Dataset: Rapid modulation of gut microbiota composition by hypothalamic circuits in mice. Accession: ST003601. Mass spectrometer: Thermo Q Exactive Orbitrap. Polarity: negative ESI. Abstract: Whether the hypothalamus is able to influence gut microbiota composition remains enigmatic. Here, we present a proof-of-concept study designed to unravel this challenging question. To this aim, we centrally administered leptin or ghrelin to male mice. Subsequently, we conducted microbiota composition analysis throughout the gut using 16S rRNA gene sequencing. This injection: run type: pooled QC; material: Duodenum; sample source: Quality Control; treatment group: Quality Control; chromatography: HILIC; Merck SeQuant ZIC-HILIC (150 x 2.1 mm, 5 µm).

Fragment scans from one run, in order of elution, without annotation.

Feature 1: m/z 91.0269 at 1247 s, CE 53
<mz>84.0901 78.1300 55.2027 69.1214 63.7015 54.8542 84.4603</mz>
<intensity>100 94 85 84 83 78 78</intensity>

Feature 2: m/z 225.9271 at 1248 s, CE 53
<mz>61.9884 91.9907 77.3745 60.5889 79.7887</mz>
<intensity>100 8 7 7 7</intensity>

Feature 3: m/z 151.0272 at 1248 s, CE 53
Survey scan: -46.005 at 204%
<mz>91.9889 91.9939 151.0284 112.1084 135.8863</mz>
<intensity>100 76 75 74 72</intensity>

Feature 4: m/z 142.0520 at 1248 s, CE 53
<mz>91.9891 60.7154 132.4332 55.3901 89.5936 68.7548 58.7428</mz>
<intensity>100 37 32 31 30 30 28</intensity>

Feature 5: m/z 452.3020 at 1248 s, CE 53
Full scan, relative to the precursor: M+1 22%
<mz>91.9925 410.8406 91.9873 325.3709 204.0317 79.0535</mz>
<intensity>100 34 30 29 28 24</intensity>

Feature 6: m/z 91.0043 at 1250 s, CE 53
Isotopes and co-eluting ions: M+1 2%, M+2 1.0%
<mz>86.3603 62.7743</mz>
<intensity>100 85</intensity>

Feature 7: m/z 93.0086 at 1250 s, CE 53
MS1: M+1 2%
<mz>72.1676 59.5722 62.2965 51.4205</mz>
<intensity>100 98 91 84</intensity>

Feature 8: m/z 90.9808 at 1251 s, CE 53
<mz>88.9601 59.9501 63.1317 58.2070</mz>
<intensity>100 76 75 71</intensity>

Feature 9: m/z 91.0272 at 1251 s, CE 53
<mz>69.7216 51.2864</mz>
<intensity>100 69</intensity>

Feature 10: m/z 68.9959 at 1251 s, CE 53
<mz>60.0573</mz>
<intensity>100</intensity>

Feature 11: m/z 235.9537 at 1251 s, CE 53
<mz>61.9883 91.9911 144.1205 187.1920 215.7663 153.8297</mz>
<intensity>100 10 8 8 7 7</intensity>

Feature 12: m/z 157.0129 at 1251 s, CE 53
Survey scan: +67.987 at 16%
<mz>89.0252 91.9897 68.9341 77.0963</mz>
<intensity>100 76 54 44</intensity>

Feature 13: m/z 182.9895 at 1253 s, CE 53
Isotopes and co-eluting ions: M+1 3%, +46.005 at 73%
<mz>68.9958 112.9871</mz>
<intensity>100 22</intensity>

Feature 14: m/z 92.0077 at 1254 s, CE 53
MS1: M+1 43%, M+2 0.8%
<mz>66.1364 74.4616</mz>
<intensity>100 80</intensity>

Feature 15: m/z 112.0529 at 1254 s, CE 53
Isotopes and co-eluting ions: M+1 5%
<mz>112.0531 89.3736 91.9904 99.5686 95.2484 74.4385 58.4598</mz>
<intensity>100 8 7 7 7 6 5</intensity>

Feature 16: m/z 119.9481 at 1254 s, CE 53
<mz>61.9883 91.9934 62.0833 52.7061 55.2538</mz>
<intensity>100 7 6 5 5</intensity>

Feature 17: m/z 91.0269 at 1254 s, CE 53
<mz>56.6735 64.0926 50.6445 77.2010 74.8715 50.3812 51.0814</mz>
<intensity>100 91 86 85 84 74 70</intensity>

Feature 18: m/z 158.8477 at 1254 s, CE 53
<mz>158.8477 88.9709 104.9658 52.9501</mz>
<intensity>100 47 44 37</intensity>

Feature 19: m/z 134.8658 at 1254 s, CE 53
<mz>92.0262 134.8669 89.0254 65.0149 66.0101 51.8984</mz>
<intensity>100 58 36 31 20 8</intensity>

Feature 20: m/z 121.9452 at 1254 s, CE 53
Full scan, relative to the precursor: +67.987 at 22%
<mz>61.9884 91.9908 105.6334 109.8332 102.4698 57.6599 91.5213</mz>
<intensity>100 31 29 25 24 22 22</intensity>

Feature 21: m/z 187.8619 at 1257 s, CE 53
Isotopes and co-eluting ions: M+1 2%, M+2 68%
<mz>61.9884 141.8694 159.8799 187.8613</mz>
<intensity>100 67 47 7</intensity>

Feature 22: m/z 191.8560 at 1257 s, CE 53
<mz>61.9884 145.8632 163.8746 182.1531 91.9918 103.1288 98.9671</mz>
<intensity>100 31 22 6 6 4 4</intensity>

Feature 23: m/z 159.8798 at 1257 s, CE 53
<mz>141.8699 159.8803 61.9883 157.9657 78.9596 56.9449 58.0225 60.9552 82.1170 57.9312</mz>
<intensity>100 74 49 22 20 18 18 18 17 17</intensity>

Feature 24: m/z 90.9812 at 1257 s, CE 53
<mz>87.8317 61.4883 76.6673 61.4918</mz>
<intensity>100 94 91 87</intensity>

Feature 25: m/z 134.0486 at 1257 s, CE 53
<mz>134.0484 91.9890 107.0378 91.9940 84.9068</mz>
<intensity>100 41 32 20 16</intensity>

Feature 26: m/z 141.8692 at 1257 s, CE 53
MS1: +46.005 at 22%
<mz>91.9924 127.7291 85.4016 56.2264 57.1418</mz>
<intensity>100 77 73 67 60</intensity>

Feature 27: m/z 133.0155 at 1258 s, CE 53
<mz>68.9960 91.0779 91.9897 72.0897 71.0142 55.9303 56.9421 58.0428</mz>
<intensity>100 38 37 34 32 31 30 28</intensity>

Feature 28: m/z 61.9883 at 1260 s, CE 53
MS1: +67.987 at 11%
<mz>61.9883</mz>
<intensity>100</intensity>

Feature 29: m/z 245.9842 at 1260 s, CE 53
<mz>61.9884</mz>
<intensity>100</intensity>

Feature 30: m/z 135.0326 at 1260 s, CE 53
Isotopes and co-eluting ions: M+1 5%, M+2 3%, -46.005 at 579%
<mz>92.0263 135.0327 65.0145 89.0252 66.0099 91.9907 61.8993</mz>
<intensity>100 58 49 22 13 13 7</intensity>

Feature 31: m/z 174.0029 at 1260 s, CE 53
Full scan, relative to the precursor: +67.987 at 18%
<mz>61.9883 91.9907 164.9307 128.0382 160.0957 138.9830</mz>
<intensity>100 32 17 15 14 13</intensity>

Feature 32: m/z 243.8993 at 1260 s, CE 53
<mz>61.9883 195.1232 218.5809 62.8423 63.1427 50.3012 50.6871</mz>
<intensity>100 22 20 19 18 18 16</intensity>

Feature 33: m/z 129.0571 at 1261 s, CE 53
<mz>84.9437 86.8884 109.0327 129.0569</mz>
<intensity>100 26 26 24</intensity>

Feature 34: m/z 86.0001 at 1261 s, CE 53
<mz>86.0003 75.7625 51.2342 69.3138 53.2806</mz>
<intensity>100 33 31 29 28</intensity>

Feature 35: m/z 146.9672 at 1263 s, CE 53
<mz>61.9883</mz>
<intensity>100</intensity>

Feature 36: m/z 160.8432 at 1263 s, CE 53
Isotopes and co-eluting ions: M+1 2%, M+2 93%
<mz>160.8434 91.9896 76.5599 94.5915 111.3063 54.0051 94.3139 59.7193 61.2950 59.5204</mz>
<intensity>100 4 3 3 3 3 3 3 3 2</intensity>

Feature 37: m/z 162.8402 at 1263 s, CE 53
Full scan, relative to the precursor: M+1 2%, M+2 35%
<mz>162.8405 61.9884 116.9590 95.0049</mz>
<intensity>100 10 4 3</intensity>

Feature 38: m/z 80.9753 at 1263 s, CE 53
<mz>77.7086 78.1977 76.1987</mz>
<intensity>100 98 95</intensity>

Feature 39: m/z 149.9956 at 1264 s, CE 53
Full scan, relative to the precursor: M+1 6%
<mz>149.9965 91.9913 137.4156 70.3441 80.0039 61.4855 86.3005</mz>
<intensity>100 99 66 65 64 63 60</intensity>

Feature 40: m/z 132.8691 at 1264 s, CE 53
<mz>132.8690 68.9961 73.2757</mz>
<intensity>100 40 11</intensity>

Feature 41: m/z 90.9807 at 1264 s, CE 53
<mz>63.4414 60.4476 51.1841 85.1439 69.4970 54.3056</mz>
<intensity>100 99 98 97 94 94</intensity>

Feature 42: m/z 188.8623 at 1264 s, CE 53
<mz>61.9885 160.8800 142.8701 91.9931 158.0232</mz>
<intensity>100 38 32 30 26</intensity>

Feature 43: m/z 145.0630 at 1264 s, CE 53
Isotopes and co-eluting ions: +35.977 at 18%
<mz>91.9916 92.2022 63.3597 132.5305 61.8742 134.5208 61.5193 71.4390 84.2559 50.4978</mz>
<intensity>100 57 53 51 51 48 45 44 43 43</intensity>

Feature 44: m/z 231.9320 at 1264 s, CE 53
<mz>61.9884 91.9927 84.9785 90.0184 60.0753</mz>
<intensity>100 45 22 21 19</intensity>

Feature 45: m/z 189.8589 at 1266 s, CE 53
<mz>61.9884 143.8665 161.8770 189.8593</mz>
<intensity>100 58 45 5</intensity>

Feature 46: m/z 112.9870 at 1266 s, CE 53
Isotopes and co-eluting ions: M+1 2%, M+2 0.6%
<mz>68.9959 112.9868</mz>
<intensity>100 3</intensity>

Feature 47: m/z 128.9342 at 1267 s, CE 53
<mz>84.9441 91.9919 94.1193 57.0451</mz>
<intensity>100 38 22 18</intensity>

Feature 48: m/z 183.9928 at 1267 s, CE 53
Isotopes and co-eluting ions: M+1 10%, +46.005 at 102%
<mz>68.9958 69.9991 57.9756 113.9903 91.9907 97.0188 88.0202 50.9108</mz>
<intensity>100 65 37 21 18 11 10 9</intensity>

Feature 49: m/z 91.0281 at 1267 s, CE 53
<mz>74.9388 79.9962 86.0301 52.9538 50.9008</mz>
<intensity>100 99 92 87 81</intensity>

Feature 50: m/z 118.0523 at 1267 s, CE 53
<mz>59.5943 58.7859 69.2663 74.5928 68.4895 75.1719 75.9525 52.5510</mz>
<intensity>100 90 84 83 82 79 77 73</intensity>

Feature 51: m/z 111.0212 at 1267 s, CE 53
<mz>91.9927 70.2462</mz>
<intensity>100 98</intensity>

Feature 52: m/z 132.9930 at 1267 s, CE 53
<mz>68.9959 71.0140 51.8478</mz>
<intensity>100 21 18</intensity>

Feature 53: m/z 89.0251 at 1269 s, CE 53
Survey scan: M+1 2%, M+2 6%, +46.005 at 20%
<mz>89.0251 59.9441 84.9810 53.0743</mz>
<intensity>100 2 2 1</intensity>

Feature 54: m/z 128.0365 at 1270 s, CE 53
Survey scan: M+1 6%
<mz>128.0369 91.9933 82.0303 70.8435 112.1989 119.1823 62.7501 80.6071</mz>
<intensity>100 8 6 6 5 5 5 5</intensity>

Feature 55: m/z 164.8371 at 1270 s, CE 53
<mz>164.8373 132.9103 96.9611 142.0162</mz>
<intensity>100 12 11 11</intensity>

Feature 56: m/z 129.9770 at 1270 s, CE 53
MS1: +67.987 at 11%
<mz>61.9883 91.9918 119.7639 63.1431 96.4673 55.5470 102.6393 93.1918 63.5464</mz>
<intensity>100 7 4 3 3 3 3 3 3</intensity>

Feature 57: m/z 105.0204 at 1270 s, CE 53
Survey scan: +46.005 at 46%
<mz>59.0138 59.3614 80.1407 64.4437 55.7989 57.6187 61.9417 56.2178 55.0966</mz>
<intensity>100 14 14 13 13 12 12 12 11</intensity>

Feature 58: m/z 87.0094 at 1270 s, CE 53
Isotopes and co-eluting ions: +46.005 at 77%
<mz>87.0092 66.1196 51.3969 59.9179 59.3011</mz>
<intensity>100 96 81 76 75</intensity>

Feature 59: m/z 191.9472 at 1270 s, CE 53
<mz>61.9883 145.8637 163.8741 127.1079 67.0667 79.0226</mz>
<intensity>100 36 19 5 5 4</intensity>

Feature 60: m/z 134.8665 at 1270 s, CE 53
<mz>92.0263 134.8671 65.0146 89.0253 91.9936 66.0101</mz>
<intensity>100 53 44 25 18 15</intensity>

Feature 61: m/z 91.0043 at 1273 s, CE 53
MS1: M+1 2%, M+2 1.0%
<mz>51.2012 75.8215 56.3293</mz>
<intensity>100 97 79</intensity>

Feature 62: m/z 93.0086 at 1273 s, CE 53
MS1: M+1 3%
<mz>61.2181 65.4448 87.4713 67.2245</mz>
<intensity>100 99 96 89</intensity>

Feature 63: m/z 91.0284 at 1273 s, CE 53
<mz>74.2624 60.3501 53.3013 54.3661</mz>
<intensity>100 92 86 73</intensity>

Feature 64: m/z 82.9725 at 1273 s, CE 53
<mz>79.4053 72.8514 67.1513 52.6742 58.1388 73.7733 53.9382</mz>
<intensity>100 98 96 91 87 86 78</intensity>

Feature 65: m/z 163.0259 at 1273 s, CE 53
<mz>61.9885 91.9901 82.0859 50.9674</mz>
<intensity>100 54 25 22</intensity>

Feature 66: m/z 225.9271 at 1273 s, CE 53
<mz>61.9884 181.9411 177.9191 79.0607</mz>
<intensity>100 11 11 10</intensity>

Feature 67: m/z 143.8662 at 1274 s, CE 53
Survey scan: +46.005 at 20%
<mz>91.9913 110.9684 66.9175 68.0956 60.0830</mz>
<intensity>100 91 82 74 73</intensity>

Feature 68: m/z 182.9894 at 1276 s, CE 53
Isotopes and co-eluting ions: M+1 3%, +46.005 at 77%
<mz>68.9959 112.9871</mz>
<intensity>100 23</intensity>

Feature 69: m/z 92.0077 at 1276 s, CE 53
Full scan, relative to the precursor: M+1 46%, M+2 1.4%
<mz>75.0092 68.9714 69.9992</mz>
<intensity>100 94 89</intensity>

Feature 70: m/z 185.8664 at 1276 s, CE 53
<mz>61.9884 139.8746 157.8853 57.9757 84.8829 100.1343</mz>
<intensity>100 69 35 15 11 10</intensity>

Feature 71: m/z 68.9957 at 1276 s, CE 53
<mz>52.3802 55.5184 52.7104 50.7152 50.7465</mz>
<intensity>100 100 96 95 92</intensity>

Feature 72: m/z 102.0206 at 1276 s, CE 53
<mz>80.3246 60.3956 67.0120 57.6595 51.1084</mz>
<intensity>100 84 83 82 69</intensity>

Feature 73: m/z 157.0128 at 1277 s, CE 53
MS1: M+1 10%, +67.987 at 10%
<mz>89.0251 91.9893 91.9942 105.3004 54.6839</mz>
<intensity>100 63 35 30 27</intensity>

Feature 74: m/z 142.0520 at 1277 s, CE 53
<mz>58.7175 74.1165 59.1858 69.0753</mz>
<intensity>100 95 94 87</intensity>

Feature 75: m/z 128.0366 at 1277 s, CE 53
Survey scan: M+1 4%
<mz>84.9438 91.9905 104.7349 61.5275 50.5252 65.1821</mz>
<intensity>100 36 33 30 28 26</intensity>

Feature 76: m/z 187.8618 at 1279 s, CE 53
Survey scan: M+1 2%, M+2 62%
<mz>61.9884 141.8694 159.8800 187.8621</mz>
<intensity>100 63 47 6</intensity>

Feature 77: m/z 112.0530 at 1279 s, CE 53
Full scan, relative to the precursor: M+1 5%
<mz>112.0531 91.9893 106.8726 60.0772</mz>
<intensity>100 11 8 7</intensity>

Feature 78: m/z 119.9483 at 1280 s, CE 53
<mz>61.9883 91.9889 89.2467 94.2449 84.2369 60.3797 70.4964 79.7535 59.0950</mz>
<intensity>100 7 6 5 5 5 5 5 4</intensity>

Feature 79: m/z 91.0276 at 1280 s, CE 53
<mz>86.7578 66.1964 53.6623</mz>
<intensity>100 94 84</intensity>

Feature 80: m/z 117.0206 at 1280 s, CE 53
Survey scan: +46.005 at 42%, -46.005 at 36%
<mz>73.0297 99.9268 50.9882 93.1190 74.9967</mz>
<intensity>100 22 21 19 16</intensity>

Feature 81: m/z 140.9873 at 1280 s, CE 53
<mz>91.9933 69.9954 67.2675</mz>
<intensity>100 90 77</intensity>

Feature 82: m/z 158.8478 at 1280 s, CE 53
<mz>158.8487 100.8915 148.9516</mz>
<intensity>100 87 84</intensity>

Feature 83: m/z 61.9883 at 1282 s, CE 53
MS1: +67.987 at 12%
<mz>61.9883</mz>
<intensity>100</intensity>

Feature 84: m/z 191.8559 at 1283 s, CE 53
<mz>145.8636 163.8744 191.8552 152.4424</mz>
<intensity>100 33 8 5</intensity>

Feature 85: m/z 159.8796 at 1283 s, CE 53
<mz>141.8695 159.8802 61.9883 56.6614 108.2496 69.1849</mz>
<intensity>100 65 47 12 12 11</intensity>

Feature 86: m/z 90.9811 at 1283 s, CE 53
<mz>88.2131 87.5933 84.9104 80.6846 57.6661</mz>
<intensity>100 90 89 85 75</intensity>

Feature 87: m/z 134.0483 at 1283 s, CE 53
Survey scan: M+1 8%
<mz>134.0486 107.0378 92.0264 89.3845 72.5887 79.6977 54.7807 62.7679</mz>
<intensity>100 46 23 21 18 17 16 16</intensity>

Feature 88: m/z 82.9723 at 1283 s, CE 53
<mz>61.4823 73.1806</mz>
<intensity>100 93</intensity>

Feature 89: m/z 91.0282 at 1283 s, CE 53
<mz>87.9189 72.9930 86.9382 61.0440 79.8976 58.0705 67.9317 55.9301 67.8914 69.8972</mz>
<intensity>100 76 73 63 62 62 61 61 60 60</intensity>

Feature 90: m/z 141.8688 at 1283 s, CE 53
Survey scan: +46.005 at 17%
<mz>81.4176 54.8374 62.2326 59.6720 51.4867</mz>
<intensity>100 83 80 70 64</intensity>

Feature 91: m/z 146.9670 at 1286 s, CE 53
<mz>61.9883</mz>
<intensity>100</intensity>

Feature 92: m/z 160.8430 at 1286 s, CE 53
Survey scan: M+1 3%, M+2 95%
<mz>160.8433 90.9977 148.0243 59.0137 152.8373 90.0338</mz>
<intensity>100 3 3 3 2 2</intensity>

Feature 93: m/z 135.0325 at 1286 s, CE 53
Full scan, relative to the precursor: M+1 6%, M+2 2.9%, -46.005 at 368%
<mz>92.0262 135.0327 65.0146 89.0252 66.0099 91.9892 91.9941 53.0206 57.9007</mz>
<intensity>100 74 52 22 16 12 8 6 5</intensity>

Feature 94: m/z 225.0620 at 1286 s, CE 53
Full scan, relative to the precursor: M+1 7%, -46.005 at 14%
<mz>104.9291 61.9882 123.9479 94.0205</mz>
<intensity>100 77 41 41</intensity>

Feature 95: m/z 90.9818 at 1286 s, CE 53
<mz>59.9854 66.7140 66.9471</mz>
<intensity>100 98 94</intensity>

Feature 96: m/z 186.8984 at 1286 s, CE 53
<mz>61.9883 122.8957 186.8985 91.9939 91.9894 183.8846 85.0650 52.9979</mz>
<intensity>100 41 10 10 9 8 7 6</intensity>

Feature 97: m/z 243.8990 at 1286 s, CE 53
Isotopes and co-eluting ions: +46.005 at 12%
<mz>61.9884 208.8775 109.2756 218.3428 119.7125 54.8973</mz>
<intensity>100 14 14 13 13 11</intensity>

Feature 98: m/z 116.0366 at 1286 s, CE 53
<mz>55.3641 51.7883 54.3509</mz>
<intensity>100 89 89</intensity>

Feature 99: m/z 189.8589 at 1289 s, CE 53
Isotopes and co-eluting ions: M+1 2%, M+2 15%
<mz>61.9883 143.8665 161.8771 189.8589</mz>
<intensity>100 59 39 5</intensity>

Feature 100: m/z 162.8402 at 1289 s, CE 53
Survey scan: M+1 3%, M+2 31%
<mz>162.8405 61.9883 80.9776 83.9977 55.9741 54.9267</mz>
<intensity>100 9 3 2 2 2</intensity>
